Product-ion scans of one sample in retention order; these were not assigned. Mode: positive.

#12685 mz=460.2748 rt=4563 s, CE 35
{207.0294:8 207.9720:9 252.2443:4 294.9512:3 296.0900:5 354.2716:3 383.8354:7 424.2449:3 425.0621:11 425.9674:100 443.3976:3}

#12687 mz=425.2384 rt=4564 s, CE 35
{173.8795:2 175.2181:3 179.0184:5 191.2340:3 206.9410:8 221.1854:2 224.8534:3 237.1877:10 271.1242:2 275.1020:2 282.3401:3 287.2202:2 289.2369:2 290.9410:3 293.2585:3 295.1448:12 310.7415:7 315.2325:3 325.2973:7 337.3618:5 342.8185:2 351.2181:12 353.4215:2 365.2728:9 367.2915:14 379.2595:3 407.2398:100 415.7502:2}

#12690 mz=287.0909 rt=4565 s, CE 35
{203.0030:100}

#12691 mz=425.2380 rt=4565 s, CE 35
{154.9608:4 177.0956:2 194.9955:3 207.1737:9 225.0908:3 237.0242:7 241.1761:2 250.2578:5 251.0990:4 267.2953:6 280.8437:3 295.2442:14 299.3143:4 305.2468:5 311.2149:5 323.1464:2 325.2366:2 331.0536:2 335.2278:4 337.0856:4 351.4105:4 353.3865:8 358.2858:6 361.1889:10 363.2108:2 365.2788:19 366.7798:5 367.3967:9 379.1135:9 381.2469:2 383.3932:7 388.6543:4 393.1040:2 394.9013:3 406.4649:16 407.3166:100}

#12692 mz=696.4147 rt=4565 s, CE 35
{245.0367:7 248.2205:7 256.2610:9 266.8947:26 313.1345:6 339.9569:17 351.0096:7 354.9288:19 367.9993:8 395.3488:7 401.1579:7 410.3495:6 422.4424:10 431.6782:6 440.1790:10 447.8678:20 451.0431:7 479.3304:12 485.3906:8 499.3969:23 508.0624:10 536.2984:24 545.4300:6 551.6422:9 552.8509:14 560.3998:11 598.1807:8 606.1000:5 641.6998:5 642.4560:6 643.4926:7 650.2038:17 660.6707:9 661.4255:13 678.0594:100 678.9728:32}

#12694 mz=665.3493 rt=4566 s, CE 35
{453.1865:100 454.3423:3}

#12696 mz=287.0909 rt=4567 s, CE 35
{203.0146:100 203.9707:18}

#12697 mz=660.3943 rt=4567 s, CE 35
{445.3087:23 463.2924:92 607.2957:100 625.0882:4}

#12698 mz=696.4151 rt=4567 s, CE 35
{214.2672:12 249.8915:14 263.1187:30 267.1348:25 310.0470:23 311.0607:32 313.0577:11 340.0385:75 354.9220:20 368.4307:11 410.1799:24 414.3481:23 449.8378:10 499.5694:18 501.3593:26 516.0204:14 522.3481:18 525.2289:17 534.2474:13 535.4318:14 536.2743:19 562.7525:17 575.8152:17 589.2365:11 590.3329:14 592.8822:20 594.3751:15 636.3192:14 640.1204:13 652.5688:11 653.9203:10 659.2455:16 661.2239:26 666.2296:21 678.1428:100 678.9899:30}

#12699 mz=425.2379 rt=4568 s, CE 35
{147.1003:5 155.0927:6 179.0004:3 206.9970:11 209.1294:3 218.1330:2 221.1624:4 221.9351:3 237.0306:5 251.1124:8 283.1985:2 295.2084:4 297.3199:2 307.2181:2 309.2255:2 319.2379:3 322.7726:4 325.0540:2 331.3119:2 333.0326:3 337.3032:11 348.2779:4 365.3340:13 367.2196:12 379.3487:3 382.7522:5 383.9044:4 389.2014:4 397.0304:6 397.6560:3 407.2970:100 416.1111:2}

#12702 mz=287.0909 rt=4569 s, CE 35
{201.0918:2 202.9796:100 204.0150:21}

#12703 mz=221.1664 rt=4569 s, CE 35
{104.9867:26 122.9405:100}

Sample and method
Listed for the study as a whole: Petroselinum crispum, blank sample
Instrument: LTQ-FT (Thermo Fisher Scientific)
Run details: organism: Petroselinum crispum; cultivar: Paramount; treatment: greenhouse grown, 15N labeled
Study: LC-MS analysis of parsley
Repository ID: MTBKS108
